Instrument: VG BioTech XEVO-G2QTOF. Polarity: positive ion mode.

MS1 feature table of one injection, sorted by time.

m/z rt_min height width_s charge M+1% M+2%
349.173 11.92 3.3e2 4 - - -
170.095 11.92 2.0e2 4 - - -
353.211 11.92 2.0e2 15 - - -
187.128 11.92 1.9e2 9 - - -
375.211 11.92 1.5e2 18 - - -
335.194 11.93 3.3e2 4 - - -
527.323 11.93 2.7e2 7 - - -
207.159 11.93 2.7e2 2 - - -
548.837 11.93 2.7e2 8 - - -
1014.687 11.93 2.5e2 9 - - -
234.965 11.93 2.4e2 11 - - -
515.861 11.93 2.2e2 10 - - -
140.106 11.93 1.9e2 4 - - -
282.223 11.93 1.3e2 13 - - -
925.619 11.94 8.1e2 11 - - -
970.678 11.94 2.7e2 7 - - -
565.149 11.94 2.0e2 12 - - -
927.614 11.94 1.7e2 8 - - -
158.155 11.94 1.5e2 9 - - -
505.810 11.94 1.5e2 4 - - -
355.408 11.94 1.3e2 10 - - -
504.304 11.95 7.2e2 8 1 52 -
925.598 11.95 5.4e2 8 - - -
970.658 11.95 2.9e2 9 - - -
202.177 11.95 2.5e2 6 - - -
1013.697 11.95 2.2e2 5 - - -
904.703 11.95 1.8e2 8 - - -
548.334 11.96 4.8e2 11 - - -
794.560 11.96 3.5e2 8 - - -
504.795 11.96 3.1e2 6 - - -
482.297 11.96 2.5e2 8 - - -
284.331 11.96 2.4e2 29 - - -
1014.659 11.96 1.6e2 5 - - -
526.316 11.97 8.9e2 8 - - -
837.570 11.97 8.4e2 10 1 54 -
969.638 11.97 7.6e2 8 - - -
925.635 11.97 6.4e2 10 - - -
349.181 11.97 4.0e2 9 1 30 -
1013.674 11.97 3.5e2 12 - - -
236.142 11.97 2.4e2 8 - - -
516.353 11.97 2.2e2 5 2 33 -
102.075 11.97 1.7e2 7 - - -
70.066 11.97 1.6e2 5 - - -
971.635 11.97 1.3e2 6 - - -
335.198 11.98 4.4e2 41 - - -
838.563 11.98 4.1e2 4 - - -
526.826 11.98 3.8e2 6 - - -
607.296 11.98 2.7e2 13 - - -
429.244 11.98 1.9e2 5 - - -
883.611 11.98 1.7e2 7 - - -
537.878 11.98 1.5e2 8 - - -
971.659 11.98 1.3e2 8 - - -
969.664 12.02 5.0e2 9 - - -
816.637 12.02 2.6e2 7 - - -
684.556 12.02 2.6e2 7 - - -
290.143 12.02 1.8e2 12 - - -
549.334 12.02 1.6e2 4 - - -
661.468 12.03 7.7e2 9 1 35 -
705.500 12.03 6.6e2 7 - - -
573.411 12.03 5.9e2 8 1 42 -
750.512 12.03 3.2e2 7 - - -
926.646 12.03 3.2e2 7 1 68 -
184.129 12.03 1.7e2 2 - - -
705.493 12.04 7.5e2 6 - - -
617.446 12.04 5.5e2 5 1 30 -
596.509 12.04 2.8e2 4 - - -
493.840 12.04 2.7e2 10 - - -
233.077 12.04 2.5e2 10 - - -
751.525 12.04 1.9e2 9 - - -
236.958 12.04 1.8e2 7 - - -
331.150 12.04 1.7e2 8 - - -
515.842 12.04 1.6e2 4 - - -
103.954 12.04 1.2e2 7 - - -
529.383 12.05 4.5e2 8 - - -
367.186 12.05 4.5e2 6 - - -
640.534 12.05 3.4e2 3 - - -
541.219 12.05 2.0e2 8 - - -
1057.713 12.05 1.3e2 5 - - -
573.422 12.06 4.3e2 6 - - -
772.608 12.06 2.6e2 4 - - -
143.123 12.06 2.6e2 8 - - -
279.097 12.06 1.5e2 8 - - -
236.967 12.06 1.5e2 6 - - -
702.527 12.06 1.4e2 6 - - -
706.500 12.07 4.2e2 6 1 44 -
525.232 12.07 4.1e2 10 - - -
701.522 12.07 1.5e2 12 - - -
640.520 12.07 1.5e2 10 - - -
501.346 12.07 1.3e2 6 - - -
369.202 12.07 1.2e2 7 - - -
200.166 12.08 3.0e2 5 - - -
111.020 12.08 2.2e2 4 - - -
765.512 12.08 2.1e2 3 - - -
365.178 12.08 1.9e2 13 - - -
198.146 12.08 1.8e2 8 - - -
809.545 12.08 1.4e2 12 - - -
530.385 12.09 2.2e2 9 - - -
198.151 12.09 2.0e2 7 - - -
482.287 12.09 1.5e2 5 - - -
142.098 12.09 1.3e2 10 - - -
425.151 12.09 1.2e2 8 - - -
191.961 12.10 2.0e2 9 - - -
206.884 12.10 1.3e2 8 - - -
607.287 12.11 2.9e2 7 - - -
202.177 12.11 2.5e2 5 - - -
349.175 12.15 4.4e2 10 - - -
427.380 12.15 3.2e2 7 - - -
337.214 12.15 2.3e2 11 - - -
275.124 12.15 1.7e2 5 - - -
236.962 12.16 4.7e2 6 - - -
702.534 12.16 2.4e2 6 - - -
207.161 12.16 2.2e2 7 - - -
170.096 12.16 1.9e2 5 - - -
102.090 12.16 1.8e2 15 - - -
721.487 12.16 1.5e2 6 - - -
121.065 12.17 4.1e2 8 - - -
171.144 12.18 3.9e2 4 - - -
139.916 12.18 2.0e2 6 - - -
565.147 12.19 2.4e2 3 - - -
331.151 12.19 1.9e2 5 - - -
236.141 12.20 3.4e2 5 - - -
351.195 12.20 3.2e2 3 - - -
381.168 12.21 2.3e2 10 - - -
189.958 12.21 1.8e2 5 - - -
369.195 12.21 1.4e2 9 - - -
158.116 12.22 5.8e2 5 - - -
240.158 12.22 4.6e2 17 - - -
621.274 12.22 1.8e2 6 - - -
143.122 12.22 1.6e2 4 - - -
289.142 12.23 7.3e2 30 - - -
149.022 12.23 2.1e2 12 - - -
233.074 12.23 1.9e2 8 - - -
171.149 12.24 4.2e2 9 - - -
338.334 12.24 1.8e2 6 - - -
527.224 12.24 1.7e2 9 - - -
379.148 12.24 1.4e2 6 - - -
170.095 12.25 1.9e2 8 - - -
541.220 12.25 1.8e2 11 - - -
138.091 12.25 1.4e2 8 - - -
242.283 12.28 2.7e2 4 - - -
158.110 12.28 1.9e2 8 - - -
212.126 12.29 1.8e2 13 - - -
200.131 12.29 1.6e2 7 - - -
721.478 12.29 1.4e2 6 - - -
202.178 12.31 3.4e2 18 - - -
363.158 12.31 3.0e2 14 - - -
187.125 12.31 2.6e2 9 - - -
353.213 12.31 2.3e2 16 - - -
273.110 12.31 1.7e2 6 - - -
70.065 12.32 2.2e2 11 - - -
331.147 12.32 1.6e2 4 - - -
354.410 12.33 4.6e2 17 1 18 -
143.127 12.33 3.9e2 6 - - -
254.154 12.33 3.8e2 6 - - -
607.296 12.33 2.6e2 9 - - -
235.133 12.33 1.9e2 4 - - -
114.092 12.33 1.4e2 11 - - -
206.886 12.33 1.2e2 5 - - -
326.381 12.34 1.6e2 8 - - -
353.204 12.35 2.5e2 10 - - -
231.102 12.35 2.5e2 14 - - -
399.194 12.35 2.1e2 6 - - -
509.236 12.35 1.9e2 2 - - -
122.924 12.35 1.9e2 24 - - -
124.086 12.36 5.2e2 4 - - -
111.022 12.36 1.3e2 10 - - -
429.363 12.36 1.2e2 5 - - -
429.235 12.37 1.8e2 8 - - -
129.067 12.37 1.6e2 15 - - -
136.021 12.38 2.3e2 24 - - -
365.174 12.38 2.0e2 5 - - -
765.510 12.38 1.9e2 6 - - -
129.110 12.38 1.3e2 5 - - -
273.172 12.38 1.2e2 10 - - -
242.282 12.41 2.8e2 6 - - -
367.195 12.41 2.3e2 6 - - -
321.135 12.41 2.2e2 10 - - -
100.075 12.41 1.5e2 10 - - -
111.091 12.41 1.4e2 10 - - -
130.155 12.42 3.9e2 5 - - -
351.194 12.42 3.7e2 8 - - -
171.154 12.42 2.4e2 8 - - -
233.080 12.42 2.4e2 9 - - -
383.184 12.42 2.0e2 7 - - -
379.151 12.42 1.2e2 6 - - -
234.963 12.43 4.5e2 25 - - -
254.157 12.43 3.2e2 9 - - -
170.097 12.43 1.6e2 6 - - -
246.121 12.43 1.4e2 5 - - -
102.089 12.43 1.4e2 7 - - -
182.190 12.44 3.6e2 8 - - -
565.155 12.44 2.5e2 8 - - -
427.166 12.44 1.5e2 8 - - -
677.462 12.44 1.4e2 4 - - -
525.227 12.46 7.1e2 7 - - -
121.063 12.46 2.6e2 9 - - -
236.137 12.46 2.3e2 10 - - -
187.125 12.46 1.9e2 7 - - -
369.199 12.46 1.7e2 8 - - -
229.141 12.46 1.5e2 8 - - -
536.161 12.47 4.1e2 8 - - -
121.066 12.47 2.7e2 14 - - -
537.158 12.47 2.0e2 5 - - -
355.408 12.47 1.4e2 7 - - -
560.079 12.47 1.2e2 8 - - -
558.095 12.48 7.9e2 7 - - -
349.178 12.48 4.0e2 23 - - -
569.368 12.48 2.4e2 4 - - -
560.095 12.48 2.1e2 11 - - -
399.187 12.48 1.8e2 12 - - -
135.084 12.48 1.3e2 3 - - -
236.963 12.49 3.9e2 22 - - -
363.156 12.49 3.3e2 8 - - -
351.193 12.49 3.2e2 7 - - -
558.078 12.49 2.6e2 5 - - -
198.151 12.49 2.3e2 5 - - -
558.102 12.50 6.1e2 7 - - -
537.171 12.50 2.5e2 5 - - -
429.244 12.50 2.1e2 11 - - -
142.102 12.50 2.0e2 5 - - -
182.186 12.50 1.3e2 6 - - -
607.281 12.51 2.0e2 5 - - -
538.171 12.51 1.6e2 6 - - -
240.159 12.52 5.2e2 19 - - -
233.076 12.52 2.3e2 14 - - -
527.227 12.52 1.6e2 9 - - -
881.610 12.55 1.6e2 7 - - -
379.149 12.55 1.5e2 5 - - -
365.148 12.55 1.3e2 10 - - -
363.161 12.57 3.0e2 11 - - -
143.122 12.57 2.9e2 7 - - -
231.099 12.57 2.6e2 11 - - -
212.126 12.57 1.6e2 15 - - -
86.075 12.57 1.4e2 7 - - -
659.231 12.57 1.4e2 8 - - -
189.961 12.57 1.3e2 16 - - -
853.576 12.57 1.2e2 10 - - -
146.979 12.58 7.6e2 5 - - -
153.138 12.58 6.7e2 9 - - -
130.158 12.58 5.6e2 10 - - -
525.228 12.58 5.3e2 15 - - -
367.186 12.58 3.5e2 15 - - -
242.286 12.58 2.6e2 12 - - -
509.230 12.58 1.2e2 13 - - -
226.179 12.59 8.1e2 19 - - -
200.164 12.59 5.5e2 10 - - -
565.148 12.60 1.8e2 6 - - -
135.076 12.60 1.7e2 11 - - -
86.079 12.60 1.6e2 10 - - -
170.096 12.60 1.5e2 8 - - -
236.960 12.61 4.0e2 4 - - -
182.190 12.61 3.3e2 6 - - -
429.000 12.61 1.3e2 11 - - -
105.109 12.62 1.7e2 2 - - -
254.153 12.63 3.6e2 6 - - -
236.141 12.63 3.4e2 12 - - -
202.181 12.63 2.6e2 7 - - -
290.143 12.63 1.5e2 5 - - -
251.192 12.63 1.3e2 8 - - -
391.283 12.63 1.2e2 10 - - -
184.132 12.64 2.2e2 7 - - -
254.156 12.64 2.1e2 8 - - -
100.076 12.64 1.4e2 3 - - -
103.130 12.65 1.8e2 10 - - -
607.298 12.65 1.6e2 7 - - -
129.107 12.65 1.6e2 9 - - -
413.169 12.65 1.4e2 5 - - -
459.309 12.65 1.3e2 6 - - -
351.190 12.66 3.6e2 7 - - -
365.179 12.66 2.3e2 5 - - -
111.091 12.66 2.1e2 9 - - -
381.173 12.66 1.5e2 6 - - -
139.912 12.69 1.6e2 7 - - -
234.960 12.70 3.2e2 15 - - -
236.964 12.70 3.1e2 7 - - -
289.140 12.71 7.4e2 8 - - -
365.158 12.71 2.6e2 5 - - -
198.147 12.71 2.2e2 7 - - -
251.184 12.71 1.5e2 12 - - -
115.086 12.71 1.3e2 8 - - -
207.157 12.72 3.6e2 5 - - -
70.065 12.72 2.3e2 8 - - -
231.099 12.72 2.1e2 4 - - -
170.092 12.72 1.5e2 8 - - -
321.123 12.72 1.3e2 7 - - -
349.174 12.74 2.8e2 4 - - -
236.957 12.74 2.5e2 11 - - -
526.223 12.74 2.1e2 3 - - -
233.078 12.74 2.1e2 7 - - -
565.160 12.74 2.0e2 3 - - -
240.161 12.77 3.1e2 7 - - -
121.063 12.77 2.9e2 7 - - -
449.110 12.79 2.1e2 5 - - -
355.101 12.79 1.9e2 5 - - -
341.902 12.79 1.6e2 7 - - -
195.993 12.83 8.4e2 7 - - -
114.016 12.83 3.1e2 4 - - -
167.012 12.83 2.6e2 4 - - -
115.963 12.84 4.0e2 5 - - -
137.964 12.84 3.8e2 6 - - -
169.086 12.84 3.6e2 10 - - -
181.976 12.84 1.5e2 7 - - -
149.987 12.86 7.0e2 4 - - -
166.953 12.86 1.2e2 4 - - -
130.007 12.87 6.6e2 4 - - -
241.882 12.87 2.3e2 3 - - -
179.994 12.87 2.1e2 2 - - -
166.989 12.87 1.8e2 2 - - -
167.998 12.87 7.2e2 3 - - -
158.960 12.87 6.4e2 5 - - -
102.012 12.87 3.9e2 4 - - -
284.909 12.87 2.9e2 2 - - -
125.962 12.87 2.1e2 3 - - -
151.979 12.87 1.9e2 4 - - -
108.963 12.88 1.7e2 2 - - -
137.986 12.88 1.4e2 8 - - -
242.983 12.89 1.7e2 4 - - -
174.956 12.89 8.0e2 2 - - -
172.957 12.89 7.4e2 2 - - -
176.954 12.89 6.3e2 2 - - -
169.976 12.89 4.5e2 2 - - -
110.522 12.89 1.7e2 2 - - -
168.998 12.89 1.2e2 5 - - -
111.519 12.90 2.5e2 1 - - -
108.961 12.90 2.2e2 5 - - -
176.950 12.90 3.2e2 3 - - -
286.906 12.90 1.4e2 3 - - -
256.915 12.91 6.3e2 4 - - -
125.967 12.91 1.5e2 2 - - -
171.149 12.91 1.3e2 3 - - -
126.976 12.91 2.2e2 4 - - -
257.929 12.91 2.1e2 2 - - -
353.841 12.91 2.0e2 2 - - -
147.931 12.91 1.7e2 2 - - -
201.976 12.91 1.6e2 2 - - -
158.986 12.91 1.2e2 3 - - -
165.981 12.92 5.7e2 8 - - -
160.981 12.92 2.7e2 2 - - -
354.838 12.92 2.7e2 2 - - -
286.901 12.92 2.0e2 1 - - -
199.987 12.92 1.6e2 9 - - -
249.916 12.92 3.5e2 2 - - -
413.737 12.92 2.2e2 1 - - -
354.843 12.92 2.2e2 2 - - -
242.887 12.92 2.0e2 4 - - -
253.907 12.92 2.8e2 3 - - -
258.890 12.92 2.8e2 1 - - -
149.928 12.92 2.1e2 2 - - -
239.891 12.92 1.4e2 3 - - -
282.909 12.93 8.7e2 8 - - -
284.908 12.93 3.9e2 3 - - -
229.931 12.93 2.8e2 4 - - -
258.880 12.93 2.5e2 1 - - -
144.981 12.93 4.3e2 7 - - -
111.520 12.93 2.3e2 8 - - -
258.906 12.93 2.3e2 2 - - -
115.963 12.94 2.0e2 3 - - -
213.890 12.94 1.6e2 4 - - -
143.039 12.96 4.2e2 11 - - -
90.008 12.96 2.0e2 4 - - -
274.859 12.96 1.6e2 5 - - -
124.956 12.96 1.5e2 6 - - -
152.992 12.96 1.5e2 4 - - -
180.989 12.97 3.4e2 13 - - -
199.028 12.97 2.6e2 4 - - -
190.955 12.97 2.0e2 5 - - -
113.018 12.97 1.6e2 4 - - -
188.955 12.98 1.5e2 4 - - -
144.983 12.99 2.7e2 7 - - -
147.929 12.99 2.4e2 5 - - -
110.521 13.00 4.6e2 8 - - -
169.965 13.00 3.6e2 16 - - -
188.958 13.00 1.6e2 4 - - -
169.976 13.01 6.8e2 21 - - -
110.519 13.01 3.4e2 8 - - -
111.984 13.01 2.7e2 12 - - -
111.967 13.01 1.9e2 7 - - -
109.021 13.01 1.8e2 12 - - -
156.988 13.01 1.4e2 12 - - -
303.883 13.02 2.1e2 5 - - -
145.951 13.02 2.0e2 4 - - -
165.986 13.02 1.6e2 10 - - -
184.961 13.02 1.4e2 2 - - -
186.983 13.04 3.1e2 11 - - -
147.971 13.04 2.0e2 8 - - -
127.971 13.04 1.6e2 12 - - -
139.990 13.04 1.3e2 6 - - -
156.966 13.05 3.5e2 8 - - -
200.992 13.05 1.7e2 6 - - -
287.892 13.06 1.5e2 6 - - -
149.991 13.06 1.2e2 7 - - -
234.948 13.09 2.5e2 7 - - -
137.961 13.09 2.0e2 4 - - -
140.995 13.09 1.9e2 15 - - -
111.522 13.09 1.8e2 6 - - -
140.958 13.09 1.6e2 13 - - -
142.965 13.09 1.6e2 9 - - -
159.005 13.09 1.5e2 5 - - -
234.937 13.09 1.4e2 10 - - -
223.993 13.09 1.3e2 7 - - -
